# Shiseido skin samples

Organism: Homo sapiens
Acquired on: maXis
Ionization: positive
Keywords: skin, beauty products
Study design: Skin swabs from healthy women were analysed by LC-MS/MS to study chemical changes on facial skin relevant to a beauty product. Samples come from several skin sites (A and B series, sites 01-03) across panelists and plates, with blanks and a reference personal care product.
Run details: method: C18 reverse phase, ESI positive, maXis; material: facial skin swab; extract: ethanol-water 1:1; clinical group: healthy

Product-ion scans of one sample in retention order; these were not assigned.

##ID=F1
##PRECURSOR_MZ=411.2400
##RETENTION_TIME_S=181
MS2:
95.0832 ... 16
114.0516 ... 5
125.0861 ... 4
135.0249 ... 3
158.1160 ... 5
159.1297 ... 3
184.1351 ... 3
208.1372 ... 4
229.1584 ... 3
244.0790 ... 4
254.1368 ... 100
255.1424 ... 17
275.0899 ... 3
278.1382 ... 8
280.1930 ... 5
324.1459 ... 10
380.1826 ... 3
396.1654 ... 9
409.3063 ... 4
411.2457 ... 58
//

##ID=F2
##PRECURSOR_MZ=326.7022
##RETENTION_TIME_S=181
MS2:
89.0591 ... 91
107.0753 ... 4
111.0720 ... 5
133.0843 ... 100
134.0868 ... 5
144.0786 ... 5
156.0969 ... 3
163.0964 ... 4
166.0871 ... 8
177.1106 ... 68
178.1111 ... 4
184.1052 ... 4
199.1226 ... 11
221.1390 ... 22
222.1375 ... 3
239.1514 ... 8
265.1638 ... 10
267.0863 ... 4
283.1721 ... 25
297.1005 ... 10
318.1950 ... 18
318.6988 ... 11
319.2005 ... 6
325.1728 ... 3
//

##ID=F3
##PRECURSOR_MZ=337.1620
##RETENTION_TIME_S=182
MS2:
89.0586 ... 100
133.0862 ... 98
134.0977 ... 23
177.1080 ... 44
184.0629 ... 19
188.1003 ... 34
189.1044 ... 20
197.1815 ... 19
207.0488 ... 15
209.0574 ... 19
210.1122 ... 24
225.9250 ... 18
233.0703 ... 42
240.0014 ... 18
240.1540 ... 15
241.8611 ... 15
262.1264 ... 27
264.1462 ... 17
271.1537 ... 15
277.0934 ... 17
284.8842 ... 25
293.1363 ... 44
315.1625 ... 56
318.1870 ... 25
318.9741 ... 18
321.1086 ... 28
321.1455 ... 20
327.2055 ... 17
329.1850 ... 86
329.6904 ... 35
330.6729 ... 19
//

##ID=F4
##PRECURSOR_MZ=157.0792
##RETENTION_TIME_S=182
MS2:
95.0856 ... 12
123.0773 ... 4
138.9884 ... 1
141.0900 ... 1
157.0826 ... 100
//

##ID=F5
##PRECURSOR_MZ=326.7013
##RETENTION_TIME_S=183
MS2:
89.0589 ... 27
95.0833 ... 12
119.0873 ... 11
133.0844 ... 100
141.0565 ... 13
143.0911 ... 18
177.1107 ... 39
181.0698 ... 12
188.1018 ... 11
188.1310 ... 17
191.1042 ... 13
193.1101 ... 14
200.0209 ... 20
207.0567 ... 16
214.1045 ... 14
221.2746 ... 16
226.1721 ... 12
229.1053 ... 21
251.0728 ... 12
256.8252 ... 17
275.1539 ... 13
277.1592 ... 11
279.1672 ... 37
282.0607 ... 11
283.1911 ... 16
291.1096 ... 14
293.1150 ... 14
293.1788 ... 12
302.0890 ... 11
304.1331 ... 11
305.0507 ... 12
311.0501 ... 14
311.1289 ... 17
315.9542 ... 15
325.0936 ... 25
325.1689 ... 38
//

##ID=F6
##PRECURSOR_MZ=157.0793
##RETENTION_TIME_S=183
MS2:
95.0835 ... 5
102.9697 ... 1
111.0775 ... 1
115.9729 ... 1
120.9821 ... 1
121.0316 ... 1
123.0803 ... 1
133.9776 ... 2
139.0104 ... 1
141.0927 ... 1
157.0823 ... 100
//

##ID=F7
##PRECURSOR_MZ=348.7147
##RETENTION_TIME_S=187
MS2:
89.0631 ... 52
90.0595 ... 42
91.0823 ... 39
95.0864 ... 48
110.0715 ... 34
115.0731 ... 43
133.0842 ... 100
171.0777 ... 41
177.1105 ... 74
178.1149 ... 34
184.0968 ... 64
195.1273 ... 33
199.1225 ... 48
207.0622 ... 41
221.0923 ... 37
221.1371 ... 49
222.1306 ... 42
223.0364 ... 37
225.0676 ... 44
227.0536 ... 45
239.1459 ... 35
257.1165 ... 41
260.1021 ... 39
263.8839 ... 43
272.8859 ... 52
277.1502 ... 48
283.1836 ... 42
301.0484 ... 39
304.1955 ... 38
308.1595 ... 39
337.1026 ... 37
338.1193 ... 42
342.1903 ... 34
343.0696 ... 35
344.1213 ... 36
347.1057 ... 53
//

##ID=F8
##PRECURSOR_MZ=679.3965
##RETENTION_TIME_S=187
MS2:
129.1172 ... 40
133.0847 ... 80
158.0980 ... 41
177.1099 ... 100
199.1799 ... 31
244.1241 ... 38
277.1611 ... 44
309.1905 ... 35
324.1377 ... 59
327.1970 ... 77
359.1074 ... 35
379.0764 ... 49
389.7870 ... 33
394.2076 ... 47
403.2386 ... 30
427.2562 ... 33
431.2782 ... 45
438.1967 ... 49
463.7360 ... 39
520.1974 ... 60
536.0655 ... 42
537.2010 ... 38
544.3154 ... 32
557.1489 ... 33
573.0881 ... 49
573.2062 ... 40
573.3441 ... 32
583.1727 ... 45
652.3793 ... 57
652.4255 ... 31
660.3599 ... 63
664.2939 ... 61
666.2866 ... 32
672.9575 ... 34
676.3099 ... 41
677.7087 ... 32
//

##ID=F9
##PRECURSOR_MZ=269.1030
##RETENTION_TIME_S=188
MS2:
95.0838 ... 24
95.1109 ... 13
153.0966 ... 18
164.0459 ... 18
185.0699 ... 18
194.0105 ... 17
194.0814 ... 23
204.1349 ... 14
208.0720 ... 12
212.0275 ... 17
216.9378 ... 21
218.1077 ... 15
228.0907 ... 50
233.0724 ... 12
234.1188 ... 13
237.1016 ... 65
237.2309 ... 12
237.7537 ... 13
238.0755 ... 13
241.1110 ... 16
246.1077 ... 45
247.1074 ... 20
252.0662 ... 11
255.1076 ... 100
256.1047 ... 13
260.1013 ... 18
260.1923 ... 12
261.1041 ... 17
//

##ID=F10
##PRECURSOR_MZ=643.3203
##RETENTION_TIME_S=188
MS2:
153.1106 ... 58
200.1438 ... 68
207.0632 ... 97
213.1172 ... 69
228.1340 ... 58
247.1217 ... 75
265.1735 ... 67
277.1202 ... 74
302.1013 ... 82
306.0433 ... 52
324.1416 ... 52
339.1328 ... 56
379.2059 ... 73
381.1913 ... 58
385.2773 ... 63
392.1909 ... 79
431.2487 ... 65
443.2284 ... 69
481.2673 ... 93
489.9072 ... 57
507.2816 ... 52
510.2069 ... 52
514.2607 ... 54
521.2059 ... 54
527.3617 ... 54
538.1641 ... 90
556.3419 ... 80
560.6683 ... 78
565.1169 ... 100
567.1586 ... 58
579.2045 ... 54
595.3159 ... 62
624.3334 ... 63
625.2869 ... 70
640.3596 ... 86
641.3125 ... 93
//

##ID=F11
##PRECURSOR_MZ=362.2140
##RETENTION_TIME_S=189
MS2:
80.0544 ... 3
89.0596 ... 100
90.0630 ... 4
102.0669 ... 5
107.0703 ... 6
124.0794 ... 5
131.0711 ... 3
133.0853 ... 96
134.0866 ... 7
146.0914 ... 7
155.0989 ... 11
164.1045 ... 6
168.1045 ... 5
175.0956 ... 6
177.1110 ... 52
178.1144 ... 4
199.1245 ... 9
221.1375 ... 24
222.1362 ... 4
239.1475 ... 5
243.1487 ... 4
265.1624 ... 5
283.1732 ... 10
327.1971 ... 8
//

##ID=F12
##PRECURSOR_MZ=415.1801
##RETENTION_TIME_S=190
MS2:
89.0606 ... 14
124.9976 ... 12
127.0879 ... 12
146.0948 ... 14
147.1070 ... 11
151.1154 ... 16
157.0903 ... 13
181.0353 ... 11
189.0368 ... 48
196.0863 ... 21
207.0549 ... 34
209.0926 ... 11
218.0976 ... 26
225.0639 ... 18
228.1219 ... 12
233.0698 ... 87
233.1007 ... 12
251.0782 ... 29
252.0770 ... 12
262.1285 ... 15
277.0967 ... 21
286.1553 ... 12
321.1241 ... 16
345.8753 ... 12
348.1610 ... 14
359.1826 ... 12
365.1422 ... 15
370.1691 ... 19
381.1983 ... 30
381.7014 ... 14
382.1948 ... 12
392.1895 ... 100
392.6856 ... 80
393.1921 ... 18
393.7141 ... 11
395.4885 ... 17
//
